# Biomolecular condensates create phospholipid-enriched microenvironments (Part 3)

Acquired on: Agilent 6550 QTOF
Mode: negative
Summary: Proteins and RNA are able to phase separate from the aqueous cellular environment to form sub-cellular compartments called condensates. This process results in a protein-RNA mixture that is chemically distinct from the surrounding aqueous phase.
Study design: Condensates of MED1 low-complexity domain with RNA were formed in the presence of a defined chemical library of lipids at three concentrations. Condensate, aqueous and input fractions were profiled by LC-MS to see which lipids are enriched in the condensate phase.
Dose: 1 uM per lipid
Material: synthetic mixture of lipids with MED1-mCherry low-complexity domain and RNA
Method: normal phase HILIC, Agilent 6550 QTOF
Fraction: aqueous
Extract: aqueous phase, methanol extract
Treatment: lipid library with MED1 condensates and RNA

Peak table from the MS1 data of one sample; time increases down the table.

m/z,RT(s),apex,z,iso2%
123.012,1343,1.9e4,-,-
1034.991,1351,1.9e4,-,-
289.264,1353,1.8e4,-,-
136.992,1354,1.4e4,-,-
137.992,1357,1.3e4,-,-
157.001,1358,1.5e4,-,-
427.382,1361,1.2e4,-,-
253.144,1364,1.4e4,-,-
405.903,1364,1.2e4,-,-
168.965,1365,1.9e4,-,-
363.933,1366,2.3e4,-,-
187.974,1366,1.7e4,-,-
796.802,1366,1.7e4,-,-
294.890,1367,2.0e4,-,-
271.940,1368,3.8e4,-,-
277.932,1368,1.3e4,-,-
561.860,1369,2.9e4,-,-
288.950,1369,1.5e4,-,-
667.831,1369,1.3e4,-,-
605.859,1369,1.2e4,-,-
438.928,1369,1.2e4,-,-
396.866,1371,3.0e4,-,-
487.877,1371,1.7e4,-,-
290.948,1372,3.5e4,-,-
365.930,1372,2.5e4,-,-
362.895,1373,3.6e4,-,-
274.934,1374,2.8e4,-,-
378.913,1374,2.7e4,-,-
648.822,1374,2.1e4,-,-
275.935,1374,1.8e4,-,-
562.857,1375,3.7e4,1,-
273.937,1375,3.3e4,-,-
590.852,1375,2.6e4,-,-
427.882,1375,1.5e4,-,-
442.871,1376,2.9e4,-,-
285.989,1376,2.5e4,-,-
260.956,1376,2.5e4,-,-
366.927,1376,1.6e4,-,-
311.902,1376,1.6e4,-,-
482.886,1377,3.5e4,-,-
601.871,1377,1.8e4,-,-
234.923,1378,3.5e4,-,-
543.850,1378,3.0e4,-,-
666.831,1378,2.7e4,-,-
293.891,1378,2.3e4,-,-
602.868,1378,2.2e4,-,-
795.804,1378,1.6e4,-,-
376.909,1378,1.6e4,-,-
212.971,1378,3.5e4,-,-
665.834,1378,2.2e4,-,-
453.892,1378,2.1e4,-,-
406.902,1378,1.9e4,-,-
647.825,1378,1.8e4,-,-
690.833,1378,1.6e4,-,-
275.165,1378,1.5e4,-,-
188.972,1378,1.4e4,-,-
278.929,1378,1.4e4,-,-
174.956,1380,2.2e4,-,-
545.847,1380,2.1e4,-,-
247.940,1380,2.1e4,-,-
407.940,1380,1.8e4,-,-
408.937,1380,3.8e4,-,-
301.932,1380,3.4e4,-,-
453.998,1380,3.2e4,-,-
330.919,1380,2.2e4,-,-
303.929,1380,2.1e4,-,-
248.939,1380,1.7e4,-,-
692.828,1382,3.6e4,1,-
304.927,1382,1.4e4,-,-
691.830,1382,3.1e4,-,-
586.859,1383,2.7e4,-,-
497.898,1385,3.5e4,-,-
361.898,1385,1.9e4,-,-
198.955,1386,3.3e4,-,-
424.912,1386,2.4e4,-,-
381.977,1386,1.6e4,-,-
315.948,1387,2.5e4,-,-
346.935,1387,1.6e4,-,-
330.959,1388,1.7e4,-,-
285.985,1389,2.6e4,-,-
486.053,1391,1.9e4,-,-
405.158,1394,3.3e4,-,-
313.055,1396,2.0e4,-,-
320.118,1398,2.7e4,-,-
285.987,1400,2.7e4,-,-
488.052,1401,1.9e4,-,-
303.189,1409,2.6e4,-,-
303.928,1409,1.8e4,-,-
121.031,1417,1.9e4,-,-
274.076,1418,1.8e4,-,-
261.109,1422,2.8e4,-,-
303.193,1423,2.5e4,-,-
612.208,1425,2.1e4,-,-
274.076,1434,1.7e4,-,-
303.928,1441,1.6e4,-,-
261.073,1453,1.4e4,-,-
145.039,1456,2.4e4,-,-
269.139,1460,1.5e4,-,-
172.070,1463,1.4e4,-,-
179.000,1467,1.3e4,-,-
262.068,1470,2.6e4,-,-
289.267,1470,1.8e4,-,-
294.091,1471,2.5e4,-,-
289.263,1480,1.8e4,-,-
137.992,1482,1.7e4,-,-
373.009,1483,1.7e4,-,-
167.019,1493,1.4e4,-,-
116.927,1494,1.3e4,-,-
289.258,1500,1.5e4,-,-
167.019,1510,1.4e4,-,-
152.007,1512,1.8e4,-,-
335.047,1514,2.8e4,-,-
349.063,1519,1.9e4,-,-
285.987,1522,9.3e3,-,-
145.041,1523,1.0e4,-,-
178.004,1524,1.6e4,-,-
163.988,1531,1.8e4,-,-
357.028,1531,1.5e4,-,-
61.017,1531,1.4e4,-,-
123.012,1532,7.5e3,-,-
182.965,1533,6.9e3,-,-
179.000,1534,3.2e4,-,-
663.135,1534,9.2e3,-,-
391.173,1534,6.5e3,-,-
299.990,1534,5.9e3,-,-
164.985,1535,3.4e4,1,-
192.028,1535,7.9e3,-,-
325.985,1535,5.7e3,-,-
210.989,1536,8.3e3,-,-
174.039,1536,7.9e3,-,-
193.015,1537,1.3e4,-,-
627.137,1537,9.8e3,-,-
158.940,1537,9.3e3,-,-
207.000,1537,6.4e3,-,-
253.999,1537,6.3e3,-,-
263.164,1537,5.5e3,-,-
649.119,1538,6.4e3,-,-
283.009,1538,4.9e3,-,-
655.168,1538,4.4e3,-,-
314.006,1538,4.1e3,-,-
207.995,1539,1.5e4,-,-
355.027,1539,1.2e4,-,-
641.153,1539,1.1e4,-,-
209.992,1539,7.8e3,-,-
192.992,1539,5.2e3,-,-
322.006,1539,4.6e3,-,-
417.073,1539,4.3e3,-,-
208.992,1540,2.3e4,-,-
340.011,1540,1.3e4,-,-
370.990,1540,4.2e3,-,-
102.064,1540,3.9e3,-,-
225.003,1541,8.8e3,-,-
251.007,1541,8.6e3,-,-
224.007,1541,7.5e3,-,-
166.982,1541,6.4e3,-,-
326.029,1541,5.3e3,-,-
323.002,1541,3.9e3,-,-
297.006,1542,2.2e4,1,-
223.010,1542,2.1e4,-,-
309.028,1542,2.0e4,-,-
213.037,1542,6.4e3,-,-
277.999,1542,5.4e3,-,-
701.091,1542,4.1e3,-,-
180.000,1542,3.5e3,-,-
222.011,1543,1.6e4,-,-
270.998,1543,5.0e3,-,-
161.936,1543,4.4e3,-,-
336.020,1543,3.5e3,-,-
34.968,1543,3.4e3,-,-
311.021,1544,3.2e4,1,-
296.009,1544,2.2e4,-,-
295.012,1544,1.3e4,-,-
353.033,1544,1.1e4,-,-
268.014,1544,8.5e3,-,-
343.007,1544,4.3e3,-,-
372.166,1544,3.8e3,-,-
687.074,1544,3.3e3,-,-
266.017,1545,3.2e4,-,-
252.003,1545,2.2e4,-,-
308.033,1545,6.5e3,-,-
463.181,1545,5.1e3,-,-
278.995,1545,5.0e3,-,-
321.007,1545,4.3e3,-,-
352.033,1545,4.0e3,-,-
324.036,1545,3.4e3,-,-
642.155,1545,3.2e3,-,-
269.009,1546,7.3e3,-,-
679.109,1546,6.7e3,-,-
204.943,1546,5.3e3,-,-
337.016,1546,4.4e3,-,-
203.945,1546,2.8e3,-,-
354.031,1547,1.4e4,-,-
236.041,1547,1.4e4,-,-
127.002,1547,6.3e3,-,-
633.187,1547,4.8e3,-,-
283.264,1548,4.9e3,-,-
176.059,1548,3.9e3,-,-
350.053,1548,3.9e3,-,-
620.173,1548,3.7e3,-,-
957.184,1548,3.5e3,-,-
